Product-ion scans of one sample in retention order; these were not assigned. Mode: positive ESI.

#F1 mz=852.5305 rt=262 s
<mass>223.0145 233.1180 644.0046 738.7364</mass>
<abundance>95.5 98.5 92.4 100.0</abundance>

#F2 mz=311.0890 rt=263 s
<mass>65.0400 80.0508 82.0283 92.0502 93.0539 99.0544 108.0449 109.0476 110.0598 124.0513 125.0595 126.0649 127.0510 140.0467 141.0539 142.0599 154.0607 155.0692 156.0122 156.0771 157.0791 158.0665 172.0544 173.0586 174.0608 218.0233 230.0792 245.1031</mass>
<abundance>10.2 3.3 2.4 40.1 7.6 3.0 70.0 3.8 2.2 3.9 1.6 2.2 4.8 2.7 12.5 2.7 17.9 9.7 26.9 100.0 7.3 1.7 1.7 15.4 1.5 6.8 3.3 8.6</abundance>

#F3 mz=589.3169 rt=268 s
<mass>269.1275 298.1261 343.1202 343.1651 344.1695 345.1745 346.1682 464.2183 465.2231 466.2327 467.2401 468.2457 482.8899</mass>
<abundance>1.0 1.1 2.2 100.0 19.9 4.5 1.4 6.3 4.4 3.5 3.4 2.3 1.0</abundance>

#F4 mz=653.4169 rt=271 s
<mass>97.0265 126.0554 133.0863 138.0544 139.0591 144.0660 168.0665 169.0689 186.0768 187.0789 204.0869 205.0908 222.0962 414.3035 415.3004 452.7556 454.3424</mass>
<abundance>3.2 25.0 4.1 33.7 4.9 7.5 27.4 6.7 33.1 3.0 100.0 6.8 6.4 4.5 2.8 3.0 2.6</abundance>

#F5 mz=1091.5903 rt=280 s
<mass>141.0182 145.0504 163.0610 177.0375 217.1954 218.1975 309.0805 309.1205 321.0801 325.1134 339.0936 383.3342 405.3539 423.3625 424.3661 425.3648 441.3766 501.1409 581.3824 582.3761 599.3973 600.3944 749.4590</mass>
<abundance>4.3 6.2 34.2 4.3 4.4 4.2 6.2 4.8 8.9 10.5 7.8 4.0 14.1 100.0 40.1 6.1 34.2 8.0 9.9 6.7 27.1 5.0 6.5</abundance>

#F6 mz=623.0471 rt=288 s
<mass>89.0598 133.0864 289.9427 291.9408 331.9536 351.9604 353.9574 393.9702 413.9775 415.9749 455.9895 475.9950 477.9892 478.9884 540.0065 541.0082 558.0175 559.0218</mass>
<abundance>5.2 6.0 6.0 4.2 7.4 5.2 4.6 18.2 12.0 10.0 13.9 13.2 38.4 5.5 100.0 10.8 31.3 4.4</abundance>

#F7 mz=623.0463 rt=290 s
<mass>289.9439 331.9554 333.9508 351.9604 393.9729 413.9774 415.9744 455.9918 457.9808 475.9961 477.9897 540.0073 541.0074 558.0173</mass>
<abundance>4.4 7.2 4.9 8.4 16.6 13.3 13.2 14.6 8.1 15.7 36.0 100.0 9.1 32.9</abundance>

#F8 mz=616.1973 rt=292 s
<mass>80.0564 89.0605 102.0673 111.0715 117.0905 124.0815 133.0851 134.0893 137.0666 144.0781 146.0939 155.0986 166.0917 168.1065 177.1122 178.1174 188.1065 195.0604 210.1165 221.1197 221.1407 232.1290 235.7914 280.1583 281.9057 419.2309 573.3207 613.3344</mass>
<abundance>17.3 51.1 31.6 10.1 14.1 49.1 100.0 12.5 11.2 44.7 42.1 23.4 34.2 25.7 53.9 11.2 13.5 11.0 27.4 12.0 20.4 29.2 8.9 9.3 16.0 15.9 11.8 12.2</abundance>

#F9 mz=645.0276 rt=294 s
<mass>89.0608 102.0688 117.0894 124.0800 133.0867 144.0783 146.0950 155.1005 157.0825 166.0890 168.1105 177.1122 210.1122 221.1380 245.7959 254.1457 273.9431 397.3159 612.2613</mass>
<abundance>59.9 63.9 22.3 54.1 100.0 40.8 54.6 56.9 17.1 25.7 40.2 92.5 28.6 24.6 26.0 19.9 22.6 21.7 17.1</abundance>

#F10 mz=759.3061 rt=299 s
<mass>297.1251 299.1417 583.2560 584.2521 585.2737 603.7344</mass>
<abundance>14.9 6.7 100.0 28.0 13.2 5.5</abundance>

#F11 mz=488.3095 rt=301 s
<mass>348.1001 351.9057 413.2654 470.2873 471.2919</mass>
<abundance>22.8 20.0 68.1 100.0 31.2</abundance>

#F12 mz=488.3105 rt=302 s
<mass>195.0484 413.2669 414.2725 470.2890</mass>
<abundance>32.0 100.0 29.9 66.5</abundance>

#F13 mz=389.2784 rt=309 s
<mass>81.0703 93.0705 95.0860 105.0705 107.0856 119.0858 133.1024 143.0863 145.1017 147.1163 157.1018 159.1166 169.1018 171.1173 175.1133 183.1183 185.1332 197.1333 199.1483 209.1330 227.1443 235.1476 243.1387 253.1588 317.2255 335.2367 353.2503 371.2600</mass>
<abundance>27.3 50.4 59.2 52.9 30.5 45.9 53.7 82.1 54.2 29.8 58.3 55.1 29.1 29.5 30.4 37.9 32.8 31.3 39.2 40.6 48.5 31.8 35.8 30.7 33.7 76.4 100.0 31.2</abundance>

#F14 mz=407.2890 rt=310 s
<mass>105.0707 107.0860 119.0864 121.1023 133.1022 145.1027 147.1171 159.1165 161.1329 163.1121 171.1181 191.1087 197.1331 199.1485 209.1321 211.1494 213.1639 225.1659 243.1393 244.1417 245.1534 307.2427 308.2479 325.2536 335.2385 353.2490 354.2527 371.2553</mass>
<abundance>17.7 15.0 13.9 15.1 19.3 29.9 33.0 21.6 14.6 14.2 16.2 13.8 42.1 22.4 14.0 19.6 36.1 17.3 64.3 14.4 14.5 82.4 16.4 15.2 51.3 100.0 20.8 14.7</abundance>

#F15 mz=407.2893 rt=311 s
<mass>105.0708 107.0872 109.1016 119.0864 121.1006 131.0858 133.1011 143.0859 145.1015 147.1171 157.1024 159.1170 171.1188 185.1317 197.1328 198.1369 199.1495 209.1330 211.1505 213.1641 225.1642 243.1393 307.2421 308.2437 335.2358 353.2484 354.2527 371.2593</mass>
<abundance>19.8 22.7 25.2 27.6 21.1 27.4 27.8 19.8 53.5 44.5 36.7 43.3 29.2 28.9 63.8 23.1 43.1 19.9 28.8 75.2 31.5 100.0 72.9 21.0 32.6 96.4 25.5 20.8</abundance>

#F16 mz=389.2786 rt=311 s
<mass>95.0867 107.0860 119.0879 133.1010 143.0867 145.1013 157.1010 159.1170 169.1035 171.1173 175.1118 183.1178 185.1323 197.1333 199.1493 209.1335 211.1495 225.1632 229.1602 235.1481 243.1382 245.1572 249.1651 259.1727 307.2427 335.2365 353.2500 371.2584</mass>
<abundance>32.7 24.6 25.3 53.7 54.1 54.8 48.3 44.8 24.2 24.9 39.6 31.7 27.7 43.8 44.2 39.6 31.5 32.0 29.0 34.2 29.6 40.3 28.9 26.0 45.0 95.9 100.0 31.6</abundance>

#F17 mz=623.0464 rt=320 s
<mass>289.9446 331.9537 351.9597 353.9548 393.9694 413.9782 415.9708 455.9880 457.9845 475.9931 477.9898 478.9883 540.0065 541.0085 558.0175</mass>
<abundance>4.4 7.9 6.1 4.2 18.3 9.1 11.2 16.4 5.9 20.1 36.9 7.9 100.0 10.1 28.8</abundance>

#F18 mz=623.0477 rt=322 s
<mass>125.9921 289.9462 331.9517 351.9624 353.9547 393.9713 395.9656 413.9768 415.9705 455.9843 475.9926 477.9906 540.0052 541.0092 558.0175</mass>
<abundance>4.1 4.9 6.1 5.9 5.5 11.5 6.0 8.5 9.7 12.5 17.5 35.4 100.0 11.5 29.5</abundance>

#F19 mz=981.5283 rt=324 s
<mass>643.9968 899.8439 921.9828</mass>
<abundance>100.0 69.5 78.1</abundance>

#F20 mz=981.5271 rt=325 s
<mass>841.4008</mass>
<abundance>100.0</abundance>

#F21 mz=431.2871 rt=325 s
<mass>112.6581 288.9481 429.2599</mass>
<abundance>73.1 83.3 100.0</abundance>

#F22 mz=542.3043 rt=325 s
<mass>103.0415 154.8745 162.1137 211.1580 278.1600 335.2340 339.1795 427.1874 483.2169 485.1969 489.2751 505.2125</mass>
<abundance>6.8 4.4 100.0 5.7 5.2 6.6 5.3 7.3 19.5 4.1 4.9 5.4</abundance>

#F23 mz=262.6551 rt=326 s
<mass>95.0852 97.9674 105.0682 107.0849 119.0859 131.0879 145.1012 147.1184 159.0390 169.0743 170.0791 171.0782 171.1193 174.0979 178.0880 181.0874 196.0954 197.1090 197.1341 199.1447 206.1157 215.1218 224.1248 225.1265 233.1296 242.1354 247.1036 261.1307</mass>
<abundance>11.8 9.3 6.4 14.8 9.8 7.5 7.2 6.6 7.1 9.6 24.1 8.0 8.0 12.8 6.3 6.5 7.7 13.1 7.7 6.5 32.1 42.6 100.0 6.7 61.3 16.7 9.1 7.9</abundance>

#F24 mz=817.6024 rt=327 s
<mass>245.1538 319.2447 337.2535 355.2639 356.2672 357.2703 373.2743 374.2776 375.2801 391.2856 392.2888 799.5703 800.5754</mass>
<abundance>1.2 1.0 3.3 92.8 25.3 3.6 100.0 26.8 3.6 4.9 1.3 1.7 1.0</abundance>

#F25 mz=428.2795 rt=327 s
<mass>147.1171 159.1179 199.1480 213.1644 227.1447 227.1799 241.1953 245.1546 247.1704 255.2097 259.1687 261.1850 273.1866 319.2432 337.2509 355.2639 356.2670 357.2690 373.2732 374.2759 411.2247</mass>
<abundance>2.0 1.6 1.0 2.1 1.3 2.0 1.0 4.1 1.7 1.1 1.6 1.2 1.0 1.9 3.7 100.0 26.4 4.0 9.1 1.7 2.1</abundance>

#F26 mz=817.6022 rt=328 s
<mass>245.1541 319.2434 337.2533 355.2640 356.2674 357.2704 373.2744 374.2779 375.2809 391.2846 392.2876 799.5716 800.5754</mass>
<abundance>1.2 1.3 3.5 100.0 26.8 3.4 99.3 27.4 3.7 4.6 1.2 2.1 1.1</abundance>

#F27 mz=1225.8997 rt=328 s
<mass>355.2642 356.2672 373.2749 374.2785 375.2822 391.2853 392.2894 781.5605 782.5638 799.5726 800.5765 801.5815 817.5827 818.5864 819.5897 820.5942</mass>
<abundance>9.6 2.5 41.5 11.0 1.7 6.3 1.6 2.9 1.4 12.3 6.2 1.9 100.0 55.5 13.9 2.3</abundance>

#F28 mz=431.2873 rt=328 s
<mass>107.0868 119.0861 131.0868 133.1010 143.0865 145.1020 147.1170 157.1012 159.1166 161.1331 173.1329 185.1341 199.1493 213.1644 227.1800 239.1820 245.1547 247.1679 254.2051 255.2084 355.2637 356.2684 357.2716 393.2105 394.2160 411.2209 412.2261 429.2318</mass>
<abundance>9.1 7.8 6.3 5.9 4.8 7.9 9.5 5.4 12.9 7.0 7.0 5.3 13.6 14.5 6.6 5.5 8.4 5.0 10.3 4.7 100.0 39.8 8.8 30.9 14.1 65.8 22.2 67.4</abundance>

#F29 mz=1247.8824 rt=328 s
<mass>373.2752 426.3233 427.3262 431.2777 432.2818 449.2888 632.4144 632.9157 633.4169 817.5839 818.5871 819.5897 835.6103 836.5559 837.0593 837.5592 839.5641 840.5677 841.5705 842.5752 855.5298 856.5337</mass>
<abundance>3.0 2.0 1.5 22.9 6.3 1.4 5.0 4.3 1.3 5.6 5.2 2.0 1.4 2.2 2.7 1.6 100.0 52.7 14.6 2.4 4.6 2.8</abundance>

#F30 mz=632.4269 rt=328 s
<mass>337.2538 355.2637 356.2682 357.2709 373.2748 374.2774 375.2819 391.2836 401.2530 401.7527 410.2574 410.7603 419.2642 419.7658 428.2695 428.7726 431.2780 437.2731 437.7777 447.2430 448.2466 465.2555 466.2581 483.2636 614.4031 614.9037 623.4072 623.9087</mass>
<abundance>3.3 100.0 26.4 3.9 44.8 12.8 1.8 2.4 2.0 1.4 5.6 3.0 6.5 3.2 8.3 3.7 4.8 6.4 4.5 5.4 1.7 12.1 2.5 3.9 2.3 2.3 3.4 3.8</abundance>

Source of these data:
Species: Homo sapiens
Mass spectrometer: maXis
Preparation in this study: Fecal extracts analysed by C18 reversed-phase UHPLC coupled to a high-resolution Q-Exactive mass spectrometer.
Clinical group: Crohn's disease
Material: feces
Dataset: IBD Severity Part 2 Human Samples
Tags: Human, IBD, Fecal, Serum
